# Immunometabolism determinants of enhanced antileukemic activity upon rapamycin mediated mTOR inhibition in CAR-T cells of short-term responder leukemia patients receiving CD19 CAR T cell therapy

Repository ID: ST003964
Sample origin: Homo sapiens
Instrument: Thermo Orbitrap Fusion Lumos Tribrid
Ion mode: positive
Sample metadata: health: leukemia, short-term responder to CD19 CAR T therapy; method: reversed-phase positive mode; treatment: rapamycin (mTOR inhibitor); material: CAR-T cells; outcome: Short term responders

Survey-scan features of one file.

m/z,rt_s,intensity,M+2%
508.311,911,6.0e5,-
774.564,911,5.4e5,-
217.105,911,5.1e5,-
450.307,911,4.6e5,-
122.100,912,1.3e6,-
337.203,912,5.2e5,-
335.222,912,5.0e5,-
485.273,912,5.0e5,-
192.102,912,4.8e5,-
482.260,912,4.5e5,-
744.555,912,3.9e5,-
431.086,912,7.2e5,-
781.557,912,5.8e5,-
267.121,912,5.3e5,-
437.215,912,4.9e5,-
461.236,913,9.0e5,-
486.415,913,5.6e5,-
549.416,913,5.5e5,-
151.148,913,5.4e5,-
279.195,913,4.8e5,-
362.254,913,4.2e5,-
149.617,913,1.2e6,-
363.326,913,5.8e5,-
477.230,913,4.8e5,-
790.589,914,1.1e6,-
402.358,914,9.5e5,-
759.573,914,5.5e5,-
467.373,914,5.4e5,-
353.305,914,4.2e5,-
107.086,914,4.0e5,-
384.347,915,1.8e6,-
458.384,915,9.8e5,-
531.275,915,8.2e5,-
405.266,915,6.7e5,-
550.322,915,6.0e5,-
484.400,915,5.5e5,-
423.237,915,4.9e5,-
628.195,915,4.8e5,-
352.321,915,1.6e6,-
668.177,915,7.2e5,-
355.211,915,7.1e5,-
707.170,915,6.8e5,-
314.196,915,6.2e5,-
276.181,915,6.0e5,-
335.295,915,5.5e5,-
328.212,915,5.0e5,-
731.246,916,1.7e6,41
551.328,916,1.1e6,-
651.145,916,8.8e5,-
382.368,916,5.6e5,-
423.200,916,5.0e5,-
349.310,916,1.1e6,-
667.177,916,9.9e5,-
412.379,916,7.5e5,-
265.180,916,5.5e5,-
784.543,917,1.3e6,-
780.554,917,1.2e6,-
686.439,917,1.0e6,-
520.312,917,7.9e5,-
284.911,917,7.5e5,-
801.583,917,7.5e5,-
113.017,917,6.7e5,-
149.132,917,6.4e5,-
122.091,917,6.1e5,-
311.222,917,6.0e5,-
512.432,917,5.4e5,-
456.280,917,4.8e5,-
541.299,917,4.6e5,-
179.143,918,6.5e5,-
158.154,918,6.0e5,-
395.316,918,5.0e5,-
419.352,918,8.3e5,-
337.202,918,7.7e5,-
433.330,918,5.8e5,-
506.332,918,5.7e5,-
221.117,918,5.6e5,-
155.070,918,4.9e5,-
319.194,918,4.9e5,-
429.210,918,4.8e5,-
367.321,919,1.0e6,-
375.326,919,6.8e5,-
357.152,919,5.3e5,-
339.216,919,4.9e5,-
265.216,919,4.2e5,-
123.117,919,1.4e6,-
411.347,919,1.2e6,-
682.363,919,1.1e6,-
393.336,919,8.6e5,-
470.384,919,7.4e5,-
554.176,919,5.8e5,-
287.148,919,5.4e5,-
486.379,919,5.1e5,-
481.279,919,5.0e5,-
564.430,920,7.4e5,-
515.283,920,5.6e5,-
498.416,920,5.5e5,-
289.165,920,5.3e5,-
123.093,920,4.0e5,-
242.248,920,9.6e5,-
329.196,920,7.9e5,-
109.065,920,7.5e5,-
380.324,920,6.1e5,-
309.131,920,5.7e5,-
137.060,920,5.2e5,-
417.210,920,4.7e5,-
487.360,921,8.9e5,-
423.276,921,5.7e5,-
774.563,921,5.5e5,-
470.260,921,4.6e5,-
524.307,921,4.3e5,-
377.326,922,1.8e6,-
197.154,922,5.0e5,-
327.201,922,4.8e5,-
814.687,922,4.2e5,-
443.335,922,1.5e6,-
510.436,922,1.1e6,-
299.149,922,7.9e5,-
512.307,922,6.1e5,-
372.238,922,5.6e5,-
444.260,922,5.4e5,-
518.332,922,4.9e5,-
195.123,923,1.8e6,-
122.101,923,1.4e6,-
408.223,923,1.3e6,-
422.384,923,1.2e6,-
466.410,923,1.2e6,-
399.308,923,1.1e6,-
239.149,923,1.1e6,-
283.175,923,1.0e6,-
355.283,923,7.6e5,-
378.358,923,7.5e5,-
207.018,923,7.4e5,-
328.212,923,5.9e5,-
333.300,923,5.9e5,-
405.336,923,5.9e5,-
421.353,923,5.6e5,-
413.179,923,4.5e5,-
138.099,923,4.2e5,-
350.326,923,1.7e6,-
407.352,923,7.4e5,-
192.102,923,6.2e5,-
402.358,923,5.6e5,-
101.509,923,5.5e5,-
309.279,923,4.6e5,-
461.362,923,4.5e5,-
293.211,923,4.4e5,-
666.464,924,1.1e6,-
387.311,924,9.3e5,-
144.987,924,9.0e5,-
435.347,924,7.4e5,-
613.148,924,5.5e5,-
815.214,924,4.5e5,-
595.137,925,1.1e6,-
427.304,925,9.3e5,-
736.542,925,7.5e5,-
658.205,925,7.4e5,-
337.203,925,6.8e5,-
357.067,925,6.2e5,-
362.254,925,5.4e5,-
426.234,925,4.1e5,-
785.547,925,8.3e5,-
356.070,925,7.8e5,-
809.587,925,7.3e5,-
781.557,925,7.3e5,-
399.238,925,6.7e5,-
191.107,925,6.4e5,-
456.368,925,6.3e5,-
467.302,925,6.0e5,-
474.306,925,6.0e5,-
452.286,925,5.8e5,-
1146.324,925,5.7e5,-
358.259,925,5.7e5,-
477.356,925,5.5e5,-
124.103,925,5.0e5,-
492.317,925,4.9e5,-
568.333,925,4.8e5,-
481.280,925,4.5e5,-
215.128,926,8.9e5,-
552.337,926,8.0e5,-
478.265,926,5.7e5,-
365.305,926,4.8e5,-
536.342,926,4.6e5,-
535.398,926,4.2e5,-
111.522,926,1.1e6,-
221.117,926,6.7e5,-
136.022,926,5.8e5,-
302.160,926,5.8e5,-
293.137,926,4.0e5,-
472.400,927,1.0e6,-
393.266,927,6.6e5,-
481.241,927,6.1e5,-
138.995,927,5.7e5,-
307.153,927,5.5e5,-
500.431,928,1.4e6,-
437.363,928,7.1e5,-
171.149,928,5.4e5,-
415.233,928,4.9e5,-
267.121,928,4.1e5,-
315.253,928,1.2e6,-
113.017,928,8.5e5,-
